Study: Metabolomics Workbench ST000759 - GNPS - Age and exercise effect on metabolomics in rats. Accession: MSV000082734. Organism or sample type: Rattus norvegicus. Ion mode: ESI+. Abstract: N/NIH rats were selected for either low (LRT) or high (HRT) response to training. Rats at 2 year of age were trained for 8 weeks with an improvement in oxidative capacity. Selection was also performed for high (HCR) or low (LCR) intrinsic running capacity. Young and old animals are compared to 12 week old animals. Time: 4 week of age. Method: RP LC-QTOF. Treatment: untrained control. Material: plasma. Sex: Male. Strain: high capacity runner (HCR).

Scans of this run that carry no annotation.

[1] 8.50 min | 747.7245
[184.074, 6]
[185.078, 3]
[262.253, 11]
[264.269, 8]
[282.279, 3]
[369.353, 5]
[370.352, 8]
[403.239, 2]
[459.303, 3]
[600.613, 3]
[612.609, 8]
[630.617, 100]
[648.626, 35]
[747.733, 33]

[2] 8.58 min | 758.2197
[147.065, 2]
[184.073, 2]
[207.032, 1]
[221.084, 3]
[266.999, 1]
[281.051, 15]
[295.102, 1]
[326.965, 1]
[341.016, 8]
[355.069, 5]
[415.036, 5]
[429.087, 9]
[503.106, 13]
[758.220, 100]

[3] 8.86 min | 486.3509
[59.063, 4]
[88.113, 62]
[102.129, 6]
[413.261, 9]
[486.344, 100]

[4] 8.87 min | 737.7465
[88.113, 46]
[264.268, 6]
[614.624, 2]
[632.634, 31]
[650.643, 13]
[702.574, 1]
[737.747, 100]

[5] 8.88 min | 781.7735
[86.098, 2]
[132.138, 100]
[184.074, 2]
[576.491, 4]
[598.479, 3]
[598.497, 2]
[672.618, 3]
[682.671, 5]
[699.659, 3]
[722.461, 6]
[746.621, 15]
[764.644, 2]
[781.770, 93]

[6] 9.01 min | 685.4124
[341.018, 1]
[367.341, 1]
[369.355, 1]
[387.276, 1]
[412.340, 1]
[430.091, 2]
[439.380, 4]
[440.379, 5]
[467.408, 4]
[468.411, 8]
[496.437, 1]
[515.183, 1]
[647.457, 3]
[685.416, 100]

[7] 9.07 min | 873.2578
[59.062, 5]
[125.000, 1]
[184.073, 20]
[575.492, 1]
[599.496, 1]
[686.643, 2]
[786.598, 7]
[790.282, 1]
[810.416, 1]
[813.487, 1]
[813.507, 1]
[815.672, 1]
[851.504, 1]
[873.266, 100]

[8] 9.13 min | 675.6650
[360.351, 26]
[640.625, 100]
[658.636, 3]
[675.663, 11]

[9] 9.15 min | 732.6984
[88.113, 12]
[133.086, 1]
[184.075, 2]
[337.240, 1]
[368.335, 1]
[369.346, 1]
[370.355, 1]
[371.372, 1]
[411.382, 1]
[547.326, 3]
[696.554, 1]
[696.582, 2]
[715.596, 1]
[732.696, 100]

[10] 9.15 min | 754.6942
[88.113, 23]
[96.921, 1]
[184.071, 2]
[369.345, 1]
[453.350, 2]
[480.409, 1]
[481.381, 1]
[591.598, 1]
[613.555, 1]
[667.671, 1]
[681.628, 5]
[695.462, 2]
[737.656, 1]
[754.685, 100]

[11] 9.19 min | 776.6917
[88.113, 19]
[132.136, 2]
[184.072, 4]
[360.351, 3]
[591.358, 5]
[640.632, 21]
[675.642, 1]
[675.669, 4]
[680.618, 3]
[716.445, 2]
[716.581, 6]
[759.719, 2]
[759.778, 1]
[776.686, 100]

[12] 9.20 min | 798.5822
[149.023, 18]
[167.033, 6]
[261.149, 4]
[279.160, 9]
[391.284, 100]
[408.313, 4]
[680.619, 3]
[798.590, 28]

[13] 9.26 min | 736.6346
[59.063, 7]
[178.999, 7]
[413.279, 3]
[431.281, 14]
[439.373, 6]
[447.258, 3]
[463.378, 14]
[547.463, 4]
[575.500, 11]
[683.562, 7]
[701.576, 40]
[701.631, 3]
[719.578, 9]
[736.625, 100]

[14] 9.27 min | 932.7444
[337.273, 6]
[613.477, 11]
[621.486, 75]
[623.501, 7]
[635.466, 2]
[915.702, 18]
[932.732, 100]

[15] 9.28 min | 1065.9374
[149.022, 14]
[167.031, 5]
[279.162, 10]
[360.355, 7]
[391.281, 100]
[621.494, 5]
[640.624, 90]
[675.585, 7]
[675.664, 14]
[680.626, 7]
[781.559, 8]
[960.712, 5]
[1048.844, 7]
[1065.927, 64]

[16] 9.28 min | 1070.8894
[413.228, 2]
[413.265, 62]
[663.461, 2]
[680.481, 2]
[680.619, 68]
[1010.772, 2]
[1070.886, 100]

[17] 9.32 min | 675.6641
[360.352, 15]
[640.627, 100]
[658.638, 2]
[675.664, 13]

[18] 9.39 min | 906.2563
[147.065, 1]
[207.032, 1]
[221.084, 3]
[266.996, 1]
[281.051, 4]
[295.103, 1]
[341.015, 4]
[355.069, 10]
[369.124, 1]
[415.034, 1]
[429.088, 16]
[503.109, 1]
[889.228, 1]
[906.257, 100]

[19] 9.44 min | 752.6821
[88.113, 20]
[89.117, 3]
[361.184, 1]
[369.353, 3]
[469.359, 2]
[470.378, 2]
[611.548, 2]
[665.563, 1]
[692.482, 2]
[692.516, 3]
[717.587, 5]
[734.736, 3]
[735.495, 2]
[752.678, 100]

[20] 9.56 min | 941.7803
[201.163, 6]
[267.210, 5]
[285.221, 5]
[337.273, 14]
[338.276, 8]
[596.473, 5]
[619.472, 4]
[620.473, 7]
[621.486, 56]
[622.490, 100]
[643.469, 6]
[644.474, 14]
[924.713, 31]
[938.735, 4]

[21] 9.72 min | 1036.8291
[88.113, 8]
[184.078, 1]
[671.485, 1]
[872.665, 1]
[872.686, 1]
[923.705, 2]
[941.556, 1]
[951.685, 1]
[951.722, 3]
[951.754, 2]
[1036.821, 100]

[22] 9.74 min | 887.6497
[575.503, 52]
[576.506, 100]
[577.518, 2]
[578.522, 5]
[613.482, 2]
[614.483, 5]
[870.725, 26]
[887.646, 15]

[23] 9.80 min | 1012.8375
[88.113, 13]
[647.498, 1]
[927.720, 1]
[952.675, 1]
[1012.825, 100]

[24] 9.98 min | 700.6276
[55.020, 3]
[115.021, 3]
[143.017, 15]
[369.355, 8]
[413.307, 28]
[427.311, 3]
[431.325, 2]
[580.526, 3]
[580.548, 7]
[602.522, 10]
[682.514, 2]
[683.545, 6]
[683.596, 100]
[700.634, 56]

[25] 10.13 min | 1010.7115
[88.113, 1]
[429.371, 13]
[430.381, 2]
[445.367, 5]
[637.524, 2]
[852.693, 2]
[852.720, 4]
[925.722, 28]
[928.740, 23]
[952.741, 46]
[993.778, 1]
[1010.698, 100]

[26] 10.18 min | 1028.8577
[100.113, 5]
[575.519, 2]
[639.497, 3]
[640.496, 3]
[706.465, 4]
[877.721, 4]
[878.724, 3]
[927.737, 12]
[943.712, 11]
[1010.905, 2]
[1010.938, 6]
[1010.974, 11]
[1011.788, 8]
[1028.854, 100]

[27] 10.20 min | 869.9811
[184.079, 23]
[565.516, 54]
[782.562, 72]
[851.691, 50]
[851.718, 100]
[852.820, 50]

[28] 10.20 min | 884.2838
[563.501, 14]
[579.823, 27]
[580.826, 18]
[581.835, 10]
[585.484, 2]
[597.475, 2]
[611.875, 13]
[612.884, 9]
[613.890, 3]
[625.516, 2]
[867.729, 3]
[867.768, 2]
[877.721, 13]
[884.278, 100]

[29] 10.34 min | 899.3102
[203.179, 3]
[269.227, 5]
[287.237, 7]
[313.274, 7]
[339.290, 6]
[551.498, 3]
[575.503, 12]
[577.518, 100]
[578.520, 14]
[599.502, 19]
[625.518, 31]
[626.519, 4]
[881.757, 18]
[882.755, 5]

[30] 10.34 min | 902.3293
[577.518, 12]
[578.520, 28]
[579.526, 44]
[580.528, 32]
[597.863, 46]
[601.517, 35]
[602.517, 75]
[603.530, 34]
[604.535, 39]
[613.891, 25]
[627.527, 11]
[628.528, 16]
[884.770, 28]
[902.321, 100]

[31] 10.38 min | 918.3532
[612.884, 28]
[613.888, 100]
[614.897, 37]
[915.418, 2]
[918.347, 91]

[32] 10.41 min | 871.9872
[337.277, 38]
[575.502, 99]
[576.502, 74]
[587.582, 100]

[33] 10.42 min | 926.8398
[578.523, 23]
[579.525, 23]
[599.503, 39]
[601.520, 29]
[603.534, 28]
[604.538, 60]
[605.542, 65]
[606.554, 19]
[607.557, 20]
[624.507, 18]
[625.511, 29]
[627.533, 60]
[629.549, 100]
[909.784, 94]

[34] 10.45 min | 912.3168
[591.533, 2]
[599.498, 1]
[601.518, 1]
[603.530, 1]
[606.846, 2]
[607.852, 18]
[608.859, 24]
[609.865, 21]
[610.871, 15]
[611.877, 10]
[612.885, 7]
[613.891, 2]
[625.518, 1]
[912.314, 100]

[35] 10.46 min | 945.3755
[88.113, 3]
[325.210, 1]
[611.879, 3]
[612.879, 2]
[613.895, 2]
[945.370, 100]

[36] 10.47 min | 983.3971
[88.113, 15]
[89.118, 1]
[100.107, 1]
[281.047, 1]
[970.799, 1]
[983.396, 100]

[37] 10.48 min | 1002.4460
[102.128, 17]
[629.549, 3]
[653.544, 14]
[655.557, 3]
[656.571, 2]
[657.586, 3]
[675.520, 3]
[677.541, 4]
[703.563, 3]
[705.591, 3]
[917.752, 5]
[933.776, 2]
[985.817, 15]
[1002.443, 100]

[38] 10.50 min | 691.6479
[135.116, 2]
[147.116, 3]
[161.132, 4]
[243.211, 3]
[369.351, 88]
[370.355, 100]
[674.594, 4]

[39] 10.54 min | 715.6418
[147.118, 3]
[161.132, 3]
[243.211, 2]
[369.352, 75]
[370.355, 100]
[698.595, 4]

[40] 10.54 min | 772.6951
[83.087, 2]
[100.113, 27]
[184.074, 1]
[343.195, 19]
[344.200, 12]
[369.353, 5]
[370.360, 6]
[403.224, 1]
[770.233, 2]
[772.693, 100]

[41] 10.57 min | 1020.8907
[88.112, 8]
[577.539, 1]
[578.513, 1]
[603.527, 2]
[603.550, 1]
[881.763, 7]
[943.788, 6]
[960.708, 19]
[960.749, 17]
[985.739, 6]
[1003.709, 8]
[1003.750, 3]
[1003.915, 4]
[1020.887, 100]

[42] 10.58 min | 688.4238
[89.059, 6]
[133.085, 27]
[177.111, 12]
[243.209, 3]
[265.169, 11]
[353.224, 5]
[369.352, 100]
[415.236, 10]
[459.287, 4]
[503.273, 4]
[503.301, 79]
[653.438, 5]
[653.474, 15]
[671.500, 10]

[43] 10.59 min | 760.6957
[88.079, 6]
[88.113, 87]
[184.073, 45]
[185.075, 3]
[760.690, 100]

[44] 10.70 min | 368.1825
[88.115, 100]
[91.050, 12]
[95.088, 24]
[102.124, 97]
[116.145, 20]
[130.157, 53]
[147.121, 45]
[162.134, 47]
[176.151, 33]
[244.212, 19]
[259.247, 30]
[280.099, 57]
[281.208, 31]
[351.203, 23]

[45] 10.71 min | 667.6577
[135.117, 3]
[147.117, 4]
[161.133, 5]
[175.148, 3]
[189.164, 2]
[203.180, 2]
[215.179, 2]
[233.226, 2]
[243.211, 4]
[244.215, 2]
[259.242, 2]
[287.274, 2]
[369.351, 84]
[370.354, 100]

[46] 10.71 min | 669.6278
[147.117, 2]
[161.132, 3]
[162.135, 2]
[369.351, 25]
[370.355, 81]
[371.358, 100]
[372.362, 45]
[669.628, 68]

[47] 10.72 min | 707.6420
[59.063, 22]
[147.113, 2]
[184.072, 2]
[302.290, 1]
[383.365, 7]
[384.356, 3]
[384.371, 10]
[385.362, 5]
[385.381, 9]
[386.382, 11]
[630.517, 2]
[648.543, 3]
[690.682, 1]
[707.639, 100]

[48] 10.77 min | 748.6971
[83.089, 2]
[100.113, 26]
[161.134, 6]
[162.141, 3]
[184.072, 3]
[319.193, 21]
[320.196, 15]
[369.350, 14]
[370.351, 23]
[379.220, 13]
[380.220, 5]
[731.743, 4]
[731.767, 5]
[748.690, 100]

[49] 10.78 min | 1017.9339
[102.127, 4]
[203.179, 2]
[349.216, 2]
[369.351, 42]
[667.514, 3]
[672.593, 4]
[883.742, 3]
[883.763, 4]
[900.893, 4]
[935.803, 61]
[959.798, 26]
[973.767, 2]
[1000.843, 6]
[1017.935, 100]

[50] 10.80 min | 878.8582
[551.502, 5]
[577.518, 100]
[579.533, 91]
[605.549, 98]
[607.564, 4]
[861.788, 3]

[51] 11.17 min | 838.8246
[523.476, 4]
[537.493, 2]
[537.522, 5]
[551.503, 8]
[565.550, 100]
[579.540, 4]
[593.586, 19]
[621.616, 3]
[761.505, 8]
[773.541, 6]
[791.560, 4]
[821.786, 10]
[838.813, 44]

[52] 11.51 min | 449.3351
[59.063, 100]
[88.114, 5]
[102.128, 7]
[350.344, 5]
[369.294, 2]
[389.039, 3]

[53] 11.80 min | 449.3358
[59.063, 51]
[88.113, 2]
[102.128, 4]
[449.339, 100]

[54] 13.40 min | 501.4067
[59.063, 1]
[88.113, 21]
[102.128, 13]
[103.131, 1]
[111.091, 2]
[380.997, 1]
[381.184, 3]
[413.266, 13]
[414.298, 1]
[441.099, 6]
[441.222, 1]
[441.297, 2]
[466.284, 3]
[501.404, 100]

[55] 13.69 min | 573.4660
[59.062, 14]
[88.114, 1]
[356.284, 1]
[413.257, 2]
[414.271, 1]
[415.272, 3]
[453.182, 4]
[513.199, 3]
[513.218, 1]
[513.260, 1]
[538.492, 3]
[556.415, 1]
[556.493, 1]
[573.462, 100]

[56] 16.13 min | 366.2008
[88.113, 69]
[201.046, 12]
[204.056, 2]
[279.092, 100]
[366.198, 36]

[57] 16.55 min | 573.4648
[59.063, 17]
[88.112, 1]
[253.984, 1]
[411.346, 1]
[412.352, 2]
[413.268, 3]
[415.269, 3]
[453.180, 5]
[513.184, 4]
[513.239, 4]
[538.494, 1]
[556.373, 1]
[556.426, 1]
[573.465, 100]

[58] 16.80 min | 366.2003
[88.113, 60]
[201.045, 9]
[279.092, 100]
[366.201, 32]

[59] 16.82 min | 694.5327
[579.530, 100]
[694.534, 22]

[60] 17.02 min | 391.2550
[57.073, 2]
[71.087, 3]
[113.133, 2]
[149.023, 100]
[167.034, 13]
[261.149, 2]
[279.159, 8]

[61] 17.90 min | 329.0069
[88.111, 6]
[98.985, 87]
[100.112, 4]
[174.992, 43]
[176.988, 18]
[180.988, 4]
[181.050, 4]
[242.150, 5]
[251.000, 31]
[252.997, 43]
[268.994, 5]
[270.151, 11]
[312.158, 4]
[329.007, 100]

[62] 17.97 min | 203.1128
[82.999, 93]
[101.009, 62]
[111.004, 6]
[143.020, 11]
[143.055, 100]
[203.112, 38]

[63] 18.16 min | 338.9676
[98.976, 30]
[102.129, 6]
[158.996, 50]
[159.032, 15]
[174.938, 13]
[180.978, 10]
[216.989, 6]
[218.929, 12]
[219.017, 24]
[219.055, 22]
[219.089, 7]
[256.963, 60]
[279.073, 9]
[338.966, 100]

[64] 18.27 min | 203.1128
[82.999, 100]
[101.009, 67]
[102.092, 3]
[111.002, 3]
[119.021, 4]
[143.019, 12]
[143.055, 90]
[146.075, 2]
[161.065, 4]
[161.097, 2]
[186.117, 2]
[203.112, 33]

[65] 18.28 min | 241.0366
[85.040, 2]
[98.976, 16]
[127.086, 4]
[128.089, 5]
[140.001, 4]
[159.034, 2]
[180.978, 100]
[181.013, 6]
[181.061, 2]

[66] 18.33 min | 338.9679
[98.976, 30]
[158.996, 44]
[159.032, 15]
[174.937, 8]
[180.978, 6]
[216.984, 5]
[219.018, 20]
[219.053, 19]
[219.090, 6]
[256.964, 64]
[278.948, 4]
[279.041, 5]
[279.074, 6]
[338.967, 100]

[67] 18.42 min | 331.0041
[91.056, 43]
[92.058, 23]
[98.985, 81]
[149.024, 50]
[150.025, 49]
[176.988, 40]
[205.085, 19]
[206.086, 13]
[252.996, 21]
[254.993, 27]
[270.908, 12]
[312.928, 17]
[314.147, 100]
[331.001, 79]

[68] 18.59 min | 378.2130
[88.113, 2]
[98.976, 6]
[214.954, 4]
[255.981, 7]
[256.965, 100]
[257.968, 99]
[274.975, 2]
[275.978, 2]
[279.093, 13]
[295.181, 2]
[317.022, 3]
[317.988, 3]
[318.025, 12]
[378.215, 16]
